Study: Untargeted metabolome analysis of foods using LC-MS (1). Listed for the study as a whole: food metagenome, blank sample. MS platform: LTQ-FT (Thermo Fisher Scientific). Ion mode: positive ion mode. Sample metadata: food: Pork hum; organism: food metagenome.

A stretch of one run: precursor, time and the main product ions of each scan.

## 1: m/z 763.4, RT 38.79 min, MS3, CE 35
231.9[0.045]|241.0[0.049]|280.4[0.038]|460.1[0.030]|497.4[0.036]|515.7[0.186]|516.4[0.116]|555.7[0.078]|586.5[0.140]|591.0[0.041]|592.3[0.077]|645.7[0.088]|702.7[0.051]|715.9[0.482]|719.5[1.000]|723.6[0.384]|726.7[0.128]|741.5[0.053]|751.5[0.058]

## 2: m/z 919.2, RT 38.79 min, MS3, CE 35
553.3[0.327]|566.2[0.040]|573.2[0.041]|615.7[0.313]|667.2[0.050]|684.4[0.071]|685.4[0.299]|696.4[0.052]|713.4[0.131]|754.9[0.051]|782.4[0.043]|795.9[0.280]|802.1[0.204]|802.7[0.215]|851.4[0.272]|868.3[0.155]|874.3[0.381]|887.0[0.989]|900.0[0.217]|901.1[0.135]|904.4[1.000]|907.3[0.045]

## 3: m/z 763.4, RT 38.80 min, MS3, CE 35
232.2[0.314]|426.2[0.032]|431.2[0.044]|441.8[0.069]|538.0[0.058]|555.2[0.089]|556.7[0.113]|563.8[0.415]|627.5[0.187]|644.5[0.040]|645.3[0.063]|663.2[0.047]|709.4[0.112]|719.8[1.000]|723.2[0.958]|723.9[0.034]|724.7[0.054]|727.2[0.122]|740.4[0.049]|752.7[0.262]|754.8[0.030]

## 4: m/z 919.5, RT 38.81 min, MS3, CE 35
318.9[0.083]|518.6[0.071]|525.3[0.139]|536.0[0.139]|553.3[0.049]|554.3[0.147]|624.2[0.086]|686.3[0.049]|727.2[0.057]|777.9[0.224]|784.3[0.060]|785.4[0.059]|824.9[0.158]|826.6[0.166]|833.2[0.052]|845.4[0.486]|848.1[0.321]|868.5[0.091]|887.1[0.667]|899.9[0.363]|904.5[1.000]|909.3[0.102]

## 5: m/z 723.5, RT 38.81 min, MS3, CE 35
215.1[0.171]|232.1[0.191]|259.0[0.232]|323.9[1.000]|557.8[0.588]|563.6[0.170]|591.6[0.376]|592.3[0.100]|659.8[0.749]|666.4[0.691]|675.3[0.401]|676.8[0.399]

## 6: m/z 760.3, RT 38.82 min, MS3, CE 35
306.2[0.510]|360.2[0.238]|425.3[0.404]|705.3[0.697]|719.7[0.127]|729.5[1.000]

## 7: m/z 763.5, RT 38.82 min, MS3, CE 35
258.4[0.077]|331.2[0.055]|349.4[0.065]|427.6[0.069]|442.0[0.250]|443.3[0.108]|487.3[0.077]|529.1[0.056]|556.3[0.108]|564.0[0.066]|591.3[0.066]|641.5[0.169]|643.8[0.097]|659.9[0.382]|677.7[0.129]|719.4[0.332]|721.7[0.114]|723.3[1.000]|723.9[0.279]|725.4[0.075]|728.9[0.147]|747.7[0.071]

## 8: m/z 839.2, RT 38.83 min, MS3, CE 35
341.1[0.253]|343.2[0.097]|418.9[0.134]|464.5[0.076]|557.3[0.506]|607.4[0.107]|702.2[0.483]|715.7[0.778]|748.5[1.000]|788.4[0.743]|791.3[0.281]

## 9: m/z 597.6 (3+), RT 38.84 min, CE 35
497.5[0.067]|506.8[0.081]|535.9[0.089]|539.3[0.051]|541.9[0.414]|551.3[0.061]|553.7[0.181]|557.0[0.240]|562.9[0.393]|568.5[0.075]|574.2[0.935]|641.4[0.069]|686.2[0.105]|690.1[0.053]|730.2[0.052]|738.7[1.000]|759.8[0.199]|803.3[0.085]|812.0[0.618]|812.7[0.529]|843.8[0.348]|860.9[0.072]

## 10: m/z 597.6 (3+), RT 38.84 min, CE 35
497.9[0.056]|535.9[0.085]|541.9[0.327]|551.5[0.058]|553.7[0.217]|557.1[0.226]|563.0[0.375]|568.7[0.050]|574.3[0.710]|641.3[0.050]|686.1[0.069]|738.4[0.557]|739.1[0.522]|759.7[0.168]|803.2[0.052]|808.2[0.045]|812.3[1.000]|813.1[0.117]|843.7[0.276]|844.6[0.055]|860.9[0.073]|861.6[0.050]

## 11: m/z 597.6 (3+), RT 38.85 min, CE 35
497.7[0.118]|506.9[0.104]|536.0[0.165]|539.4[0.156]|541.8[0.720]|553.8[0.324]|557.2[0.278]|562.8[0.591]|563.6[0.116]|568.6[0.094]|574.2[1.000]|574.8[0.336]|729.8[0.137]|738.5[1.000]|739.2[0.931]|740.1[0.112]|759.7[0.331]|812.0[0.823]|812.8[0.971]|843.8[0.517]|844.7[0.131]|860.7[0.128]

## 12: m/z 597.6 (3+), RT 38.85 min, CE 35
536.0[0.067]|542.0[0.517]|551.6[0.080]|553.6[0.224]|557.3[0.266]|562.9[0.382]|563.7[0.139]|568.2[0.070]|574.3[0.740]|575.4[0.086]|729.8[0.088]|738.7[1.000]|739.7[0.269]|759.9[0.174]|787.3[0.092]|803.5[0.085]|812.3[0.948]|813.3[0.315]|843.7[0.349]|844.7[0.088]|860.8[0.104]|861.6[0.101]

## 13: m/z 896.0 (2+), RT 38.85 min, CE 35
685.9[0.083]|686.6[0.119]|689.5[0.051]|729.6[0.055]|738.8[0.463]|759.7[0.148]|787.3[0.213]|803.8[0.056]|812.3[0.227]|834.9[0.078]|835.6[0.062]|843.8[1.000]|844.6[0.112]|878.5[0.079]|887.5[0.047]|1003.6[0.076]|1045.5[0.065]|1150.6[0.076]|1151.7[0.052]|1329.8[0.076]|1370.7[0.070]|1475.7[0.068]

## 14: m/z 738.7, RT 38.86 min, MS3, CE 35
326.4[0.030]|344.5[0.039]|414.6[0.021]|516.5[0.040]|557.1[0.023]|616.8[0.044]|620.5[0.024]|621.5[0.047]|625.7[0.095]|629.7[0.197]|672.5[0.046]|677.6[0.057]|686.1[1.000]|687.0[0.046]|690.3[0.095]|707.6[0.088]|713.6[0.024]|720.5[0.026]|721.2[0.041]|728.7[0.032]|729.5[0.159]|730.3[0.022]

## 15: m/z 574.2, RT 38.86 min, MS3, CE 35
199.2[0.044]|245.1[0.116]|358.0[0.030]|374.5[0.074]|425.5[0.099]|530.0[1.000]|530.9[0.064]|539.0[0.151]|556.0[0.251]

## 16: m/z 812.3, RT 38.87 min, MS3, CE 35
374.1[0.083]|437.4[0.130]|514.9[0.174]|561.9[0.061]|571.9[0.080]|630.0[0.057]|671.9[0.059]|672.6[0.065]|683.6[0.061]|685.8[0.086]|690.0[0.106]|695.6[0.077]|696.3[0.068]|702.9[0.139]|704.0[0.069]|730.2[0.079]|751.0[0.197]|759.6[1.000]|760.3[0.284]|786.7[0.063]|795.1[0.145]|803.0[0.223]

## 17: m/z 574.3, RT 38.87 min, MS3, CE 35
188.4[0.132]|217.1[0.186]|245.2[0.820]|246.1[0.130]|343.5[0.093]|357.2[0.128]|359.0[0.174]|473.4[0.112]|492.9[0.419]|495.5[0.210]|507.2[0.125]|514.9[0.204]|516.1[0.105]|524.2[0.117]|529.9[0.389]|530.6[0.285]|533.5[0.431]|534.5[0.080]|539.3[1.000]|545.4[0.080]|552.5[0.117]|562.5[0.270]

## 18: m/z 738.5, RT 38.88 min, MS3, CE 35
432.2[0.028]|444.3[0.033]|457.7[0.065]|555.6[0.033]|564.8[0.164]|586.0[0.068]|597.2[0.026]|617.0[0.030]|625.7[0.193]|629.6[0.138]|636.9[0.065]|658.4[0.045]|659.4[0.038]|668.7[0.076]|673.9[0.026]|677.4[0.097]|686.1[1.000]|695.2[0.071]|708.0[0.090]|713.7[0.036]|721.3[0.040]|729.6[0.176]

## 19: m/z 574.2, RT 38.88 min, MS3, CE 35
217.1[0.399]|218.2[0.027]|221.9[0.124]|245.0[0.355]|327.3[0.086]|400.8[0.100]|426.2[0.039]|449.6[0.164]|452.1[0.237]|453.1[0.197]|474.2[0.154]|489.8[0.048]|533.6[0.351]|539.3[1.000]|543.3[0.049]|565.0[0.584]

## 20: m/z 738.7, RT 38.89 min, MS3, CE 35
326.3[0.039]|440.4[0.034]|473.4[0.071]|490.5[0.058]|565.6[0.046]|625.7[0.117]|628.4[0.044]|629.9[0.141]|658.6[0.035]|659.5[0.035]|664.2[0.040]|668.3[0.046]|677.4[0.070]|678.2[0.054]|681.0[0.033]|686.3[1.000]|687.1[0.068]|695.5[0.032]|713.8[0.045]|720.7[0.114]|721.8[0.084]|729.6[0.197]

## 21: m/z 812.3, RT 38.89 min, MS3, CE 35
445.5[0.033]|473.3[0.096]|523.5[0.040]|620.4[0.141]|677.4[0.035]|686.4[0.080]|689.6[0.078]|693.1[0.070]|703.0[0.091]|709.7[0.062]|737.3[0.046]|742.1[0.064]|746.1[0.049]|750.6[0.083]|751.5[0.036]|759.8[1.000]|760.7[0.127]|762.1[0.048]|781.0[0.040]|781.8[0.068]|794.8[0.039]|804.0[0.076]

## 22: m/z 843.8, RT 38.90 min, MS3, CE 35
473.2[0.111]|514.8[0.067]|570.3[0.073]|613.7[0.073]|636.4[0.148]|641.7[0.077]|652.9[0.107]|656.4[0.065]|686.0[1.000]|713.1[0.113]|721.8[0.181]|722.7[0.204]|744.1[0.142]|751.5[0.137]|759.6[0.918]|770.5[0.096]|779.3[0.125]|788.4[0.278]|804.5[0.097]|825.7[0.143]|829.0[0.082]|834.8[0.083]

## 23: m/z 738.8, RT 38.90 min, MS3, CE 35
229.2[0.101]|326.2[0.134]|332.2[0.065]|339.3[0.070]|386.1[0.054]|445.3[0.090]|456.4[0.115]|458.3[0.133]|508.6[0.061]|516.9[0.130]|564.9[0.170]|625.7[0.478]|629.5[0.151]|676.8[0.149]|677.6[0.382]|686.0[1.000]|686.7[0.626]|707.7[0.320]|713.6[0.164]|721.5[0.185]|729.4[0.277]|730.1[0.223]

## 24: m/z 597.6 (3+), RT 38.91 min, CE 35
497.5[0.074]|501.1[0.042]|535.8[0.061]|542.0[0.242]|551.8[0.051]|553.7[0.146]|557.1[0.130]|562.8[0.359]|568.2[0.057]|574.3[0.601]|641.5[0.061]|686.2[0.067]|722.1[0.054]|738.7[0.754]|739.6[0.069]|759.7[0.195]|787.2[0.085]|803.7[0.057]|812.3[1.000]|813.1[0.053]|843.7[0.304]|861.1[0.044]

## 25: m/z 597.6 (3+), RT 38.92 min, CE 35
497.5[0.069]|507.2[0.058]|535.8[0.060]|542.0[0.474]|553.7[0.148]|557.1[0.234]|562.7[0.219]|563.3[0.203]|574.3[0.789]|641.4[0.046]|686.7[0.054]|729.7[0.082]|738.5[0.526]|739.1[0.523]|759.8[0.111]|760.5[0.044]|787.3[0.091]|812.3[1.000]|813.0[0.205]|843.7[0.391]|844.6[0.058]|860.8[0.077]

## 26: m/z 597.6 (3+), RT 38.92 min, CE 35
506.8[0.072]|530.0[0.066]|536.3[0.061]|542.0[0.462]|551.1[0.092]|553.5[0.179]|554.2[0.064]|557.0[0.204]|563.0[0.355]|574.3[0.706]|575.4[0.064]|641.4[0.068]|729.7[0.071]|738.7[1.000]|739.6[0.165]|759.7[0.139]|760.4[0.084]|812.2[0.950]|813.2[0.212]|843.8[0.353]|844.8[0.109]|860.6[0.066]

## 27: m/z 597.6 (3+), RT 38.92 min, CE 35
316.2[0.082]|536.0[0.119]|538.9[0.068]|542.0[0.464]|553.6[0.210]|557.2[0.336]|562.9[0.576]|563.6[0.156]|568.1[0.065]|569.4[0.057]|574.2[0.605]|575.0[0.195]|738.7[1.000]|739.7[0.208]|760.5[0.075]|803.2[0.153]|812.0[0.514]|812.7[0.548]|813.5[0.119]|843.7[0.345]|844.6[0.117]|860.6[0.069]

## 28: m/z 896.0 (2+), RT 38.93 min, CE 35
686.1[0.133]|689.6[0.043]|729.7[0.056]|738.6[0.438]|759.8[0.158]|787.2[0.275]|788.4[0.049]|812.2[0.177]|829.7[0.084]|834.5[0.055]|835.1[0.077]|843.7[1.000]|860.9[0.042]|878.3[0.081]|1003.5[0.062]|1045.7[0.072]|1102.6[0.048]|1150.6[0.098]|1329.8[0.077]|1370.8[0.094]|1475.8[0.073]|1476.8[0.044]

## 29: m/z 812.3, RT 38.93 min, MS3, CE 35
374.4[0.058]|445.2[0.069]|473.3[0.122]|620.5[0.115]|621.6[0.072]|680.9[0.106]|689.5[0.098]|690.2[0.066]|694.3[0.073]|702.9[0.163]|703.5[0.247]|738.6[0.102]|742.6[0.098]|746.0[0.073]|750.5[0.092]|751.2[0.151]|759.5[1.000]|760.2[0.429]|768.7[0.164]|781.5[0.082]|794.5[0.086]|803.2[0.302]

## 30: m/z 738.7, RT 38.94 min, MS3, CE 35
326.2[0.096]|497.7[0.056]|573.4[0.059]|600.5[0.042]|604.4[0.053]|614.6[0.061]|625.6[0.105]|629.5[0.124]|630.1[0.101]|672.5[0.227]|676.4[0.082]|677.5[0.182]|681.2[0.093]|686.2[1.000]|689.4[0.056]|690.2[0.074]|695.1[0.048]|707.5[0.109]|708.5[0.048]|720.8[0.245]|729.6[0.335]|730.6[0.089]

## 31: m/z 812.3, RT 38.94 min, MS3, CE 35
357.3[0.054]|473.2[0.153]|580.1[0.050]|581.0[0.116]|592.4[0.074]|629.6[0.070]|638.4[0.064]|678.4[0.056]|681.1[0.103]|685.5[0.149]|687.2[0.061]|689.7[0.108]|690.5[0.079]|694.5[0.060]|703.1[0.118]|703.8[0.054]|736.4[0.053]|745.7[0.078]|750.9[0.173]|759.7[1.000]|794.3[0.107]|803.2[0.125]

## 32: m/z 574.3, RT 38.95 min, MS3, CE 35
217.1[0.140]|227.2[0.104]|285.6[0.125]|410.3[0.098]|432.2[0.227]|442.5[0.124]|444.8[0.142]|449.8[0.266]|450.5[0.159]|452.8[0.082]|471.2[0.359]|489.9[0.099]|498.1[0.157]|521.5[0.135]|529.9[0.600]|533.7[0.323]|537.6[0.128]|539.2[1.000]|539.9[0.158]|542.8[0.122]|545.3[0.117]|546.4[0.115]

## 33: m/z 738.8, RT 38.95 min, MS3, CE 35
326.3[0.088]|428.5[0.059]|445.4[0.038]|473.2[0.103]|553.9[0.063]|565.4[0.043]|584.4[0.062]|598.5[0.082]|608.3[0.053]|617.5[0.049]|626.0[0.124]|629.8[0.138]|663.7[0.050]|672.1[0.093]|677.2[0.052]|686.2[1.000]|687.1[0.070]|707.5[0.039]|716.0[0.070]|720.5[0.166]|721.3[0.043]|729.8[0.348]

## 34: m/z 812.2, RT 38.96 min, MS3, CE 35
455.0[0.043]|473.2[0.046]|614.7[0.052]|625.7[0.077]|638.6[0.046]|673.7[0.040]|686.5[0.081]|689.9[0.117]|690.6[0.060]|693.9[0.127]|694.5[0.052]|698.6[0.052]|703.3[0.098]|704.0[0.039]|746.2[0.039]|751.3[0.181]|759.7[1.000]|760.7[0.108]|768.8[0.040]|794.4[0.114]|801.6[0.037]|803.1[0.112]

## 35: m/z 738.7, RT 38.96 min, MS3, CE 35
326.3[0.119]|362.6[0.053]|456.1[0.050]|473.5[0.050]|567.7[0.049]|617.2[0.094]|620.5[0.057]|625.7[0.125]|626.5[0.074]|630.0[0.050]|645.5[0.045]|658.3[0.044]|659.4[0.057]|667.9[0.105]|672.5[0.061]|677.8[0.189]|686.1[1.000]|687.0[0.116]|690.3[0.069]|712.3[0.066]|721.2[0.195]|729.4[0.132]

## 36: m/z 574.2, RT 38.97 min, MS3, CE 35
217.2[0.250]|226.7[0.059]|245.1[1.000]|246.3[0.386]|298.3[0.121]|326.1[0.165]|343.1[0.037]|440.6[0.291]|450.2[0.282]|456.5[0.053]|472.6[0.124]|486.3[0.029]|490.3[0.554]|492.5[0.148]|502.4[0.116]|527.6[0.707]|530.1[0.908]|533.1[0.285]|535.2[0.052]|539.2[0.624]|556.7[0.158]

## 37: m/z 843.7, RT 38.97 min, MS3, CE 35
436.8[0.159]|473.3[0.124]|584.6[0.234]|600.4[0.178]|672.6[0.221]|677.2[0.180]|678.3[0.126]|686.1[1.000]|695.8[0.219]|713.4[0.254]|728.0[0.137]|741.9[0.187]|759.6[0.751]|760.3[0.202]|762.9[0.185]|770.5[0.414]|771.6[0.149]|782.7[0.144]|788.6[0.196]|808.2[0.198]|826.2[0.273]|829.7[0.183]

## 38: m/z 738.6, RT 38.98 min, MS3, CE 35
226.0[0.049]|326.4[0.295]|348.1[0.125]|373.9[0.055]|427.7[0.194]|453.4[0.111]|473.2[0.258]|523.4[0.110]|589.8[0.200]|629.8[0.729]|636.6[0.113]|672.2[0.281]|686.1[1.000]|686.7[0.314]|688.5[0.081]|692.8[0.058]|715.7[0.042]|720.5[0.456]|730.0[0.562]

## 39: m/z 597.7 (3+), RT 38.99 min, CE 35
536.3[0.074]|541.9[0.327]|551.3[0.056]|553.6[0.198]|556.9[0.075]|557.5[0.093]|563.0[0.414]|568.4[0.112]|574.3[0.687]|641.3[0.058]|685.8[0.059]|738.8[0.853]|739.5[0.188]|759.7[0.125]|787.2[0.072]|803.3[0.087]|812.3[1.000]|813.2[0.166]|843.9[0.241]|844.7[0.057]|860.7[0.112]|861.4[0.076]

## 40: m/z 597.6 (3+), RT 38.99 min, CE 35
501.1[0.052]|536.1[0.122]|539.2[0.070]|541.9[0.404]|551.0[0.046]|553.6[0.224]|557.0[0.194]|562.8[0.357]|574.2[0.580]|641.4[0.050]|686.0[0.059]|729.8[0.100]|738.7[0.849]|759.7[0.138]|787.0[0.061]|787.7[0.062]|803.3[0.092]|808.2[0.063]|812.2[1.000]|843.8[0.270]|860.5[0.077]|861.2[0.068]

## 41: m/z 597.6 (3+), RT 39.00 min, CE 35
497.6[0.067]|535.8[0.080]|542.0[0.429]|551.4[0.068]|553.5[0.183]|554.2[0.070]|557.0[0.102]|557.7[0.147]|562.9[0.465]|574.4[0.776]|686.3[0.114]|738.8[1.000]|739.6[0.117]|759.7[0.123]|787.4[0.094]|803.3[0.086]|812.0[0.551]|812.7[0.751]|813.7[0.086]|843.8[0.250]|844.6[0.128]|860.7[0.117]

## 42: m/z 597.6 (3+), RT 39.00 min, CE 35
506.8[0.081]|542.0[0.432]|551.5[0.073]|553.6[0.184]|557.1[0.167]|557.8[0.063]|562.9[0.418]|563.5[0.148]|568.6[0.066]|574.3[0.531]|575.0[0.181]|641.5[0.096]|686.3[0.070]|729.8[0.062]|738.7[1.000]|739.5[0.167]|759.7[0.145]|760.7[0.068]|787.2[0.063]|812.3[0.826]|813.2[0.320]|843.9[0.377]

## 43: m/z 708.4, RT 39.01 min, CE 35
395.3[0.025]|397.2[0.081]|468.4[0.071]|478.3[0.168]|496.3[1.000]|593.4[0.025]|695.2[0.026]

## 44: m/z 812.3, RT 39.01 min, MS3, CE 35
245.2[0.030]|348.3[0.037]|357.5[0.033]|374.4[0.029]|407.2[0.030]|409.5[0.031]|472.1[0.026]|473.5[0.049]|568.1[0.035]|600.6[0.036]|625.5[0.032]|639.1[0.073]|649.8[0.045]|677.4[0.079]|685.9[0.081]|694.3[0.026]|703.3[0.269]|751.4[0.053]|759.7[1.000]|760.7[0.075]|794.7[0.179]|803.7[0.175]

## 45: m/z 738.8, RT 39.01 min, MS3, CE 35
374.3[0.031]|456.2[0.030]|574.2[0.051]|620.3[0.105]|626.1[0.112]|629.6[0.079]|635.0[0.037]|638.5[0.031]|658.5[0.058]|669.0[0.090]|671.8[0.103]|672.7[0.093]|677.4[0.110]|686.3[1.000]|687.3[0.029]|689.7[0.142]|690.5[0.028]|695.3[0.051]|699.1[0.079]|707.6[0.033]|720.6[0.035]|721.6[0.063]

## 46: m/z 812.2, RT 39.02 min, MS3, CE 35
374.3[0.064]|465.4[0.088]|556.7[0.068]|620.2[0.063]|621.1[0.049]|629.9[0.058]|638.0[0.056]|690.1[0.106]|694.2[0.144]|695.1[0.083]|703.1[0.295]|713.6[0.057]|728.5[0.149]|736.6[0.048]|746.2[0.050]|750.7[0.090]|751.6[0.056]|759.5[1.000]|760.2[0.914]|768.4[0.100]|781.1[0.251]|803.3[0.477]

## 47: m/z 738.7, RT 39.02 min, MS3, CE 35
226.7[0.031]|228.0[0.045]|321.2[0.061]|326.1[0.130]|340.3[0.032]|485.3[0.031]|530.6[0.038]|541.0[0.036]|547.7[0.039]|561.5[0.038]|564.7[0.031]|625.4[0.332]|629.7[0.348]|641.0[0.067]|658.3[0.038]|677.6[0.089]|681.6[0.128]|686.1[1.000]|689.6[0.072]|691.0[0.043]|720.7[0.278]|729.8[0.223]

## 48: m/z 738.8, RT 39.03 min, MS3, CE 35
244.6[0.041]|326.2[0.043]|473.1[0.064]|492.5[0.036]|565.6[0.039]|575.9[0.037]|612.0[0.040]|625.3[0.062]|629.3[0.077]|629.9[0.122]|658.6[0.063]|659.4[0.087]|668.5[0.038]|672.5[0.078]|673.8[0.050]|677.6[0.130]|686.2[1.000]|712.2[0.037]|720.8[0.103]|721.6[0.042]|729.8[0.270]|730.7[0.066]

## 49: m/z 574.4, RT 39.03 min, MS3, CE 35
217.1[1.000]|245.2[0.293]|326.2[0.222]|346.0[0.158]|426.2[0.071]|432.2[0.282]|474.3[0.086]|486.1[0.091]|502.8[0.819]|533.2[0.227]|534.9[0.086]|539.0[0.824]|542.2[0.573]|543.4[0.166]|570.9[0.118]

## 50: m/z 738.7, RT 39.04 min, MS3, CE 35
226.7[0.034]|340.1[0.066]|411.4[0.135]|543.2[0.047]|620.7[0.080]|625.5[0.183]|626.2[0.059]|630.1[0.088]|634.8[0.055]|639.5[0.055]|669.1[0.044]|672.0[0.075]|677.1[0.151]|678.0[0.051]|686.1[1.000]|687.0[0.053]|690.4[0.096]|695.1[0.079]|695.8[0.100]|718.5[0.136]|720.9[0.082]|730.0[0.135]

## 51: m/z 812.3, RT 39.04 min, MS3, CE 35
343.3[0.051]|473.2[0.071]|572.1[0.038]|584.5[0.048]|592.4[0.054]|617.4[0.033]|620.2[0.116]|680.6[0.087]|686.1[0.103]|689.7[0.116]|694.6[0.047]|702.8[0.089]|703.7[0.083]|738.7[0.070]|745.2[0.027]|750.6[0.086]|751.4[0.086]|759.7[1.000]|760.6[0.127]|781.4[0.032]|794.3[0.077]|803.4[0.150]

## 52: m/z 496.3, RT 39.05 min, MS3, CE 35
280.1[0.023]|296.2[0.070]|298.4[0.054]|367.4[0.041]|379.2[0.056]|395.3[0.115]|397.2[0.138]|450.2[0.026]|451.2[0.022]|452.3[0.088]|468.3[0.158]|478.4[1.000]

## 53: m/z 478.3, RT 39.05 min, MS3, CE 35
180.9[0.096]|197.1[0.149]|236.1[0.055]|252.1[0.044]|253.2[0.029]|263.1[0.045]|280.2[0.029]|296.2[0.073]|308.3[0.121]|318.4[0.075]|325.5[0.040]|336.2[0.076]|351.4[0.062]|362.0[0.240]|363.3[0.041]|367.2[0.039]|379.1[1.000]|433.3[0.182]|434.5[0.065]|450.4[0.702]|460.1[0.083]|460.8[0.035]

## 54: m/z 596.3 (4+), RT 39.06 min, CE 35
435.4[0.039]|455.6[0.054]|493.5[0.095]|550.9[0.073]|555.3[0.426]|574.5[0.073]|650.4[0.152]|662.6[0.031]|682.3[0.034]|683.1[0.071]|687.9[0.119]|734.3[0.074]|740.0[1.000]|740.7[0.035]|1895.6[0.101]|1959.8[0.043]|1963.3[0.063]|1976.9[0.042]|1988.6[0.047]|1989.6[0.395]|1992.9[0.035]|1997.0[0.034]

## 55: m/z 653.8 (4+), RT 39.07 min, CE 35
584.2[0.414]|596.3[0.134]|614.0[0.204]|617.6[0.837]|620.9[1.000]|625.8[0.124]|637.5[0.113]|745.9[0.359]|746.8[0.156]|778.5[0.130]|784.7[0.164]|790.3[0.819]|791.1[0.323]|794.4[0.489]|795.0[0.271]|823.1[0.229]|827.5[0.997]|1795.0[0.151]|1982.5[0.267]|1984.0[0.183]|1993.8[0.130]|1995.3[0.118]

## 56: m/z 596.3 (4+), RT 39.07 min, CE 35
322.3[0.020]|435.3[0.030]|455.8[0.064]|493.5[0.091]|550.9[0.091]|555.3[0.386]|574.8[0.072]|650.4[0.116]|682.8[0.056]|683.5[0.035]|688.1[0.155]|734.3[0.063]|740.1[1.000]|741.3[0.034]|905.7[0.033]|1935.1[0.047]|1936.6[0.040]|1969.2[0.028]|1974.5[0.088]|1989.5[0.020]|1996.7[0.049]|2000.0[0.032]

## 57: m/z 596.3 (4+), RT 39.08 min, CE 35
455.6[0.110]|493.5[0.074]|551.0[0.036]|555.2[0.441]|574.5[0.058]|633.6[0.035]|650.3[0.136]|682.5[0.065]|683.2[0.097]|687.9[0.101]|734.4[0.061]|739.9[1.000]|740.7[0.040]|1927.3[0.037]|1935.1[0.068]|1940.1[0.107]|1946.3[0.171]|1969.9[0.037]|1991.8[0.105]|1993.9[0.080]|1996.7[0.156]|1998.9[0.035]

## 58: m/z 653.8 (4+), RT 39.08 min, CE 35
584.2[0.256]|596.1[0.152]|613.9[0.293]|617.4[0.949]|621.0[1.000]|625.5[0.181]|637.7[0.210]|746.1[0.315]|778.6[0.106]|784.6[0.183]|789.9[0.100]|790.6[0.762]|794.6[0.663]|821.6[0.116]|822.7[0.123]|823.6[0.161]|827.5[0.701]|1858.4[0.103]|1962.9[0.121]|1991.4[0.101]|1993.4[0.104]|2000.0[0.133]

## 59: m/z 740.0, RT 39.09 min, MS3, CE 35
330.2[0.156]|383.3[0.165]|447.4[0.300]|456.7[0.291]|556.6[0.157]|614.6[0.196]|621.3[0.287]|654.0[0.770]|654.6[0.412]|661.9[0.197]|671.3[0.142]|674.4[0.235]|678.6[0.206]|683.1[0.350]|688.8[0.194]|694.3[0.652]|702.0[0.204]|704.7[0.149]|724.8[0.452]|728.1[1.000]|728.7[0.449]|730.8[0.804]

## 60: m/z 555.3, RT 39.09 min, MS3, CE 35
371.0[0.042]|383.5[0.036]|410.3[0.049]|419.3[0.138]|422.5[0.168]|423.1[0.140]|435.3[0.067]|440.5[0.060]|446.4[0.348]|449.7[0.202]|455.8[1.000]|460.2[0.199]|477.0[0.066]|481.7[0.036]|484.3[0.061]|487.3[0.194]|493.5[0.915]|497.2[0.117]|526.2[0.116]|531.5[0.612]|541.6[0.040]|542.2[0.075]

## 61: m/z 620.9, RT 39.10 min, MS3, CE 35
437.5[0.136]|441.5[0.038]|494.4[0.043]|502.6[0.050]|521.1[0.031]|544.6[0.048]|577.1[0.208]|579.7[0.645]|584.2[1.000]|584.8[0.344]|593.1[0.134]|596.3[0.102]

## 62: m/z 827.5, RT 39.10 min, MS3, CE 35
648.8[0.069]|655.2[0.068]|658.1[0.053]|660.3[0.033]|664.4[0.118]|722.2[0.055]|723.0[0.021]|740.1[0.109]|746.0[0.377]|764.0[0.140]|767.6[0.092]|771.5[0.051]|772.6[0.324]|778.6[1.000]|779.3[0.327]|780.8[0.063]|784.7[0.035]|806.6[0.059]|812.2[0.075]|813.0[0.049]|815.4[0.036]|819.2[0.030]

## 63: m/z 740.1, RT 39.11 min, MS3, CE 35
456.8[0.101]|560.3[0.184]|583.2[0.134]|624.4[0.136]|625.0[0.094]|633.4[0.114]|654.1[0.477]|655.0[0.095]|656.4[0.096]|670.9[0.124]|674.4[0.088]|683.2[0.489]|694.5[1.000]|701.1[0.098]|702.1[0.094]|703.0[0.092]|712.7[0.111]|722.8[0.093]|724.7[0.295]|728.5[0.960]|730.4[0.134]|731.0[0.511]
